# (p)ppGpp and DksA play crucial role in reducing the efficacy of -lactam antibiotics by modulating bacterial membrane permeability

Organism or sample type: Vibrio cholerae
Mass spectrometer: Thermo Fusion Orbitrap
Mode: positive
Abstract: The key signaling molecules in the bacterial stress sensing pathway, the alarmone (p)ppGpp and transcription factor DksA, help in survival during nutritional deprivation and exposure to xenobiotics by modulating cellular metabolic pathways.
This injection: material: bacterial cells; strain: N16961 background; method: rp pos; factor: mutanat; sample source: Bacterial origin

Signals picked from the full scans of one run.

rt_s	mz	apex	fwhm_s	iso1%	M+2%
597	721.6453	9.8e3	16	-	-
597	105.0398	9.1e3	18	-	-
598	379.2818	4.1e4	11	-	-
598	267.1566	3.8e4	12	-	-
598	332.2795	3.5e4	9	-	-
598	209.1536	3.3e4	12	-	-
598	150.1125	3.3e4	163	-	-
598	289.1410	2.9e4	9	-	-
598	331.1880	2.5e4	7	-	-
598	308.2942	1.5e4	12	-	-
598	320.3161	1.4e4	37	-	-
598	335.2195	1.1e4	12	-	-
598	191.1795	1.1e4	9	-	-
598	243.1955	1.0e4	19	-	-
600	247.1694	2.2e4	14	-	-
600	307.1906	2.2e4	34	-	-
600	312.1967	1.5e4	23	-	-
600	367.2820	1.5e4	16	-	-
600	374.3265	1.3e4	7	-	-
600	193.1220	1.1e4	12	-	-
600	797.5303	1.0e4	11	-	-
602	291.1949	4.5e4	16	-	-
602	221.1172	4.2e4	9	-	-
602	257.1511	3.7e4	9	-	-
602	381.2612	3.5e4	9	-	-
602	213.1849	2.8e4	19	-	-
602	369.2974	2.8e4	7	-	-
602	367.2456	1.6e4	11	-	-
602	595.9194	1.4e4	12	-	-
602	732.5170	1.1e4	14	-	-
602	386.7258	9.7e3	19	-	-
604	508.3399	3.6e4	7	-	-
604	413.3241	3.1e4	7	-	-
604	791.4809	2.8e4	34	-	-
604	522.5973	2.8e4	41	-	-
604	457.3500	2.8e4	7	-	-
604	454.2929	1.8e4	23	-	-
604	730.4746	1.7e4	18	-	-
604	155.1067	1.5e4	30	-	-
604	574.4082	1.5e4	12	-	-
604	349.1810	1.4e4	34	-	-
604	140.9525	1.3e4	16	-	-
604	768.5514	1.2e4	18	-	-
604	569.5698	1.1e4	14	-	-
605	342.3730	4.5e4	11	-	-
605	645.4491	2.8e4	42	-	-
605	816.4470	2.0e4	32	-	-
605	700.4890	1.6e4	42	-	-
605	727.5074	1.5e4	30	-	-
605	503.3555	1.5e4	9	-	-
605	800.4752	1.4e4	26	-	-
605	722.4878	1.4e4	37	-	-
605	743.9836	1.3e4	26	-	-
605	667.4311	1.3e4	34	-	-
605	331.2841	1.3e4	16	-	-
605	485.8430	8.6e3	12	-	-
607	269.2114	4.6e4	11	-	-
607	237.1850	4.4e4	9	-	-
607	741.4680	4.1e4	50	-	-
607	735.4960	2.3e4	28	94	-
607	279.2320	1.9e4	44	-	-
607	759.4473	1.5e4	44	-	-
607	723.5082	1.3e4	39	-	-
607	784.4972	1.3e4	39	-	-
607	321.2061	1.0e4	41	-	-
607	175.0359	9.1e3	16	-	-
609	275.2008	2.6e4	37	-	-
609	728.4835	2.5e4	23	-	-
609	316.3091	2.5e4	11	-	-
609	710.4731	2.4e4	32	-	-
609	259.1904	2.4e4	18	-	-
609	134.9587	2.1e4	156	-	-
609	201.1274	1.9e4	7	-	-
609	573.9067	1.9e4	12	-	-
609	656.4262	1.9e4	28	-	-
609	277.2165	1.6e4	41	-	-
609	362.3393	1.6e4	12	-	-
609	259.2057	1.5e4	18	-	-
609	251.2007	1.3e4	34	-	-
609	801.4368	1.3e4	32	-	-
609	523.6008	1.3e4	16	-	-
609	304.2304	1.3e4	25	-	-
609	199.0941	1.2e4	71	-	-
609	465.3915	1.1e4	18	-	-
611	719.4867	3.3e4	46	53	-
611	551.8937	2.6e4	12	63	-
611	495.4409	1.7e4	42	-	-
611	722.9897	1.4e4	48	-	-
611	549.4158	1.2e4	12	-	-
611	98.9843	9.8e3	12	-	-
612	217.1588	4.1e4	11	-	-
612	624.6291	3.6e4	64	-	-
612	272.2042	1.8e4	30	-	-
612	612.5927	1.8e4	35	-	-
612	214.2167	1.8e4	11	-	-
612	532.3584	1.6e4	11	-	-
612	680.5130	1.6e4	41	-	-
612	261.1852	1.6e4	12	-	-
612	317.2115	1.5e4	35	-	-
612	554.3715	1.4e4	9	-	-
612	775.5487	1.2e4	76	-	-
612	206.1024	1.1e4	11	-	-
612	194.1175	9.6e3	37	-	-
612	565.5669	9.3e3	16	-	-
614	385.1344	4.4e4	7	-	-
614	181.0495	3.8e4	7	-	-
614	978.6448	3.8e4	9	-	-
614	353.1081	3.6e4	7	-	-
614	513.3190	2.4e4	9	-	-
614	480.2131	2.2e4	7	-	-
614	495.3083	1.7e4	7	-	-
614	535.3008	1.6e4	7	-	-
614	792.5742	1.6e4	39	-	-
614	646.4527	1.4e4	32	-	-
614	434.3608	1.4e4	9	-	-
614	605.5506	1.2e4	67	-	-
616	307.2269	3.6e4	12	-	-
616	529.8806	3.0e4	16	56	-
616	303.1957	1.5e4	50	-	-
616	510.3450	1.4e4	12	-	-
618	285.2425	4.6e4	16	-	-
618	736.5115	2.5e4	28	55	-
618	389.1118	2.2e4	7	-	-
618	603.5347	1.7e4	83	48	-
618	411.0939	1.7e4	11	-	-
619	507.8676	3.1e4	12	50	-
619	417.1395	3.1e4	12	-	-
619	195.1744	2.9e4	9	-	-
619	289.2163	2.1e4	23	-	-
619	539.2615	1.8e4	9	-	-
619	275.2371	1.5e4	25	-	-
619	681.4840	1.3e4	34	-	-
619	247.2268	1.3e4	19	-	-
619	392.2876	1.1e4	35	-	-
619	183.1743	8.2e3	14	-	-
621	357.2611	3.4e4	9	-	-
621	475.2971	2.8e4	14	-	-
621	313.2347	2.7e4	9	-	-
621	253.2165	2.3e4	16	-	-
621	401.1670	2.0e4	9	-	-
621	295.2248	1.5e4	11	-	-
621	651.5671	1.4e4	27	-	-
623	732.5548	4.6e4	41	45	-
623	489.3400	3.2e4	9	-	-
623	300.2898	3.0e4	11	-	-
623	269.2111	2.9e4	7	-	-
623	556.5300	2.7e4	19	-	-
623	485.8544	2.5e4	11	-	-
623	440.3584	2.5e4	9	-	-
623	396.3323	2.3e4	9	-	-
623	625.6323	2.2e4	39	-	-
623	767.5619	2.0e4	35	-	-
623	454.2931	1.9e4	11	-	-
623	511.3840	1.8e4	7	-	-
623	335.2792	1.8e4	12	-	-
623	488.3323	1.5e4	7	-	-
623	257.2112	1.2e4	41	-	-
623	762.5026	1.1e4	11	-	-
625	766.5353	4.7e4	23	38	-
625	749.5338	4.6e4	46	53	-
625	572.4371	4.3e4	9	-	-
625	758.5692	4.2e4	55	-	-
625	616.4631	3.7e4	7	-	-
625	484.3846	3.4e4	9	-	-
625	528.4109	3.4e4	9	-	-
625	621.4189	3.4e4	7	-	-
625	445.3138	3.4e4	9	-	-
625	577.3924	3.3e4	9	-	-
625	714.4946	3.2e4	28	-	-
625	466.5346	2.7e4	20	-	-
625	533.3661	2.6e4	12	-	-
625	734.4706	2.6e4	20	42	-
625	665.4449	2.5e4	7	-	-
625	429.7917	2.3e4	7	-	-
625	797.5307	1.7e4	34	-	-
625	473.8182	1.6e4	7	-	-
625	723.4942	1.5e4	23	104	-
625	407.7788	1.5e4	7	-	-
625	731.4811	1.2e4	23	-	-
627	372.7167	4.5e4	37	47	-
627	315.1932	3.1e4	5	-	-
627	395.2405	2.7e4	16	-	-
627	386.7326	2.6e4	28	-	-
627	463.8411	1.9e4	7	-	-
627	151.0452	1.1e4	60	-	-
627	790.4308	9.4e3	23	-	-
628	449.3602	3.2e4	20	-	-
628	370.7577	3.1e4	25	-	-
628	391.7540	2.2e4	20	-	-
628	393.2976	1.7e4	50	-	-
628	538.5198	1.4e4	20	-	-
628	245.0508	1.4e4	138	-	-
628	444.4049	1.3e4	16	-	-
630	427.3783	4.3e4	20	25	-
630	312.3625	3.3e4	9	-	-
630	563.2654	2.3e4	9	-	-
630	824.5225	1.6e4	41	-	-
630	722.1658	1.5e4	16	-	-
630	414.4305	1.5e4	12	-	-
630	701.9928	1.1e4	21	-	-
630	233.1900	1.0e4	12	-	-
632	281.2476	4.6e4	9	-	-
632	245.6157	3.2e4	5	-	-
632	457.4364	2.7e4	11	-	-
632	554.5507	2.5e4	20	38	-
632	709.4801	2.4e4	36	70	-
632	590.3656	2.4e4	11	-	-
632	422.3030	2.1e4	7	-	-
632	355.2845	1.8e4	25	-	-
632	337.2350	1.6e4	9	-	-
632	471.4158	1.6e4	9	-	-
634	429.4051	4.6e4	11	29	-
634	395.2769	3.9e4	16	-	-
634	287.2007	3.7e4	12	-	-
634	493.3139	3.1e4	7	-	-
634	517.4209	1.7e4	9	-	-
634	695.3545	1.5e4	11	-	-
634	685.7097	1.3e4	11	-	-
634	94.0652	1.2e4	108	-	-
634	390.3214	1.1e4	9	-	-
634	339.2894	9.0e3	12	-	-
635	447.3468	4.6e4	14	25	-
635	469.3288	3.9e4	12	-	-
635	360.3239	3.0e4	27	-	-
635	759.5733	1.9e4	53	-	-
635	752.5201	1.3e4	27	-	-
635	552.5711	1.2e4	7	-	-
635	257.1901	1.2e4	27	-	-
635	397.2926	1.1e4	7	-	-
637	553.3896	4.3e4	14	-	-
637	441.2977	4.0e4	44	32	-
637	319.2242	3.9e4	11	-	-
637	431.1551	3.4e4	12	-	-
637	415.1826	2.6e4	12	-	-
637	559.5173	2.4e4	23	-	-
637	413.2664	2.1e4	32	-	-
637	447.2506	1.8e4	20	-	-
637	528.4987	1.8e4	11	-	-
637	330.2098	1.8e4	7	-	-
637	353.2663	1.4e4	25	-	-
637	736.5418	8.7e3	16	-	-
639	537.5354	4.3e4	41	41	-
639	377.1969	4.0e4	7	-	-
639	580.4448	1.9e4	9	-	-
639	506.8664	1.9e4	7	-	-
639	480.5139	1.3e4	48	-	-
639	425.3623	1.3e4	41	-	-
639	401.1671	1.2e4	9	-	-
639	267.0327	1.2e4	62	-	-
639	433.1555	1.1e4	7	-	-
641	438.5033	3.4e4	14	34	-
641	998.6486	1.4e4	12	-	-
641	575.4899	1.4e4	7	-	-
641	732.5186	8.3e3	11	-	-
643	329.1724	3.9e4	7	-	-
643	307.1905	3.9e4	9	-	-
643	312.3261	3.3e4	11	-	-
643	223.0637	6.8e3	18	-	-
644	433.3525	3.2e4	9	-	-
644	443.2052	2.3e4	7	-	-
646	323.2193	3.1e4	7	-	-
646	275.2008	2.5e4	9	-	-
648	703.4535	4.1e4	20	-	-
648	465.2495	3.8e4	7	-	-
648	704.4581	3.6e4	20	41	-
648	359.7089	3.1e4	20	50	-
648	526.5195	3.0e4	12	32	-
648	595.5858	2.7e4	36	-	-
648	688.9870	1.5e4	18	-	-
648	391.2247	1.1e4	14	-	-
648	401.3414	1.1e4	7	-	-
648	842.5411	1.0e4	9	-	-
648	467.1021	8.6e3	28	-	-
650	323.2557	4.3e4	9	-	-
650	696.4726	4.2e4	16	63	-
650	585.5285	2.3e4	36	-	-
650	710.4866	1.9e4	30	52	-
650	659.9634	1.8e4	14	-	-
650	669.0668	1.8e4	16	-	-
650	708.4554	1.5e4	16	-	-
650	704.9591	1.3e4	12	-	-
650	136.0216	9.9e3	23	-	-
651	200.2009	3.3e4	7	-	-
651	485.2890	1.7e4	20	-	-
651	675.4755	1.5e4	14	97	-
651	764.4165	1.5e4	18	-	-
651	567.4987	1.4e4	53	-	-
651	664.7026	1.3e4	11	-	-
651	316.2847	1.2e4	7	-	-
651	668.6561	9.9e3	23	-	-
653	766.5327	4.7e4	9	44	-
653	727.4604	4.2e4	9	56	-
653	282.2792	3.0e4	11	-	-
653	414.3215	2.9e4	7	-	-
653	460.7996	2.2e4	9	-	-
653	350.2666	1.9e4	7	-	-
653	352.7393	1.9e4	18	-	-
653	682.4561	1.7e4	9	59	-
653	388.3552	1.3e4	7	-	-
653	314.2771	1.3e4	27	-	-
653	399.2719	1.2e4	12	-	-
655	608.4291	3.7e4	11	-	-
655	529.3734	3.0e4	7	-	-
655	617.4265	2.5e4	7	-	-
655	466.2929	2.4e4	7	-	-
655	342.7263	1.9e4	12	-	-
655	283.2030	1.1e4	9	-	-
655	277.2166	9.4e3	11	-	-
659	610.5403	4.7e4	28	38	-
659	365.7388	4.0e4	18	52	-
659	712.5119	3.9e4	23	44	-
659	718.4710	3.1e4	53	-	-
659	429.1983	2.0e4	9	-	-
659	735.1900	1.4e4	16	-	-
659	289.2163	1.4e4	12	-	-
659	373.7628	1.2e4	18	-	-
659	351.2506	1.1e4	18	-	-
659	358.7012	1.0e4	11	-	-
659	759.4484	1.0e4	18	-	-
659	259.0665	8.6e3	41	-	-
660	376.1741	4.4e4	12	-	-
660	380.3370	3.8e4	7	-	-
660	363.3104	3.4e4	14	-	-
660	551.5044	2.8e4	45	-	-
660	168.9801	2.2e4	108	-	-
660	736.8423	1.3e4	43	-	-
660	421.7942	1.2e4	11	-	-
660	534.4356	1.2e4	51	-	-
662	450.3190	4.3e4	7	-	-
662	693.4770	3.6e4	9	47	-
662	583.4419	3.6e4	11	-	-
662	407.3373	3.5e4	7	-	-
662	186.0042	2.8e4	11	-	-
662	627.4674	2.4e4	11	-	-
662	737.5002	2.1e4	11	-	-
662	606.3763	1.9e4	7	-	-
662	273.2214	1.2e4	28	-	-
662	144.1383	8.0e3	27	-	-
664	219.1744	3.8e4	11	-	-
664	614.5722	3.1e4	9	-	-
664	671.4942	1.7e4	7	-	-
664	544.8927	1.5e4	9	-	-
664	179.1430	8.4e3	16	-	-
666	299.2945	4.0e4	7	-	-
666	352.3213	3.6e4	7	-	-
666	785.5987	3.6e4	7	-	-
666	463.2364	3.1e4	7	-	-
666	435.3062	2.8e4	7	-	-
666	736.0466	2.4e4	7	-	-
666	895.7026	2.4e4	7	81	-
666	642.6034	2.2e4	7	-	-
666	593.5139	1.2e4	32	-	-
666	89.0598	9.9e3	34	-	-
667	543.8846	4.7e4	7	83	-
667	723.0393	3.3e4	7	-	-
667	494.5660	2.7e4	20	-	-
667	557.3939	2.3e4	7	-	-
667	449.2848	1.8e4	7	-	-
667	740.5367	1.5e4	23	-	-
667	372.2932	1.5e4	25	-	-
667	552.5078	1.5e4	71	-	-
667	560.4705	1.4e4	32	-	-
667	508.5816	1.3e4	18	-	-
667	75.0442	9.7e3	48	-	-
667	271.2057	8.1e3	23	-	-
669	319.2844	3.5e4	9	-	-
669	528.4989	3.0e4	9	-	-
669	129.0303	2.9e4	177	-	-
669	680.4865	2.9e4	11	-	-
669	321.3154	2.8e4	7	-	-
669	336.3108	2.4e4	11	-	-
669	451.4261	1.8e4	7	-	-
669	553.3685	1.6e4	34	-	-
669	561.4486	1.5e4	14	-	-
669	768.5515	1.1e4	23	-	-
669	588.5015	1.1e4	25	-	-
669	130.9630	7.2e3	11	-	-
671	247.2057	3.3e4	7	-	-
671	736.8426	8.7e3	9	-	-
673	582.5824	3.4e4	18	44	-
673	339.2894	2.2e4	25	-	-
673	414.3578	1.6e4	9	-	-
673	734.5324	1.2e4	21	-	-
673	317.1411	9.9e3	27	-	-
673	556.4942	9.0e3	11	-	-
675	283.2032	2.2e4	7	-	-
675	682.4427	1.3e4	11	-	-
675	151.0452	9.9e3	28	-	-
675	269.2114	8.3e3	23	-	-
675	141.9587	7.9e3	27	-	-
676	678.4711	4.5e4	11	34	-
676	695.3559	1.7e4	25	-	-
676	372.2184	1.1e4	11	-	-
676	267.0328	8.3e3	7	-	-
676	730.4746	5.9e3	9	-	-
678	584.4367	3.0e4	9	-	-
678	751.5179	2.3e4	11	-	-
678	690.7306	2.1e4	14	44	-
678	437.3603	1.2e4	11	-	-
678	728.4648	1.2e4	27	-	-
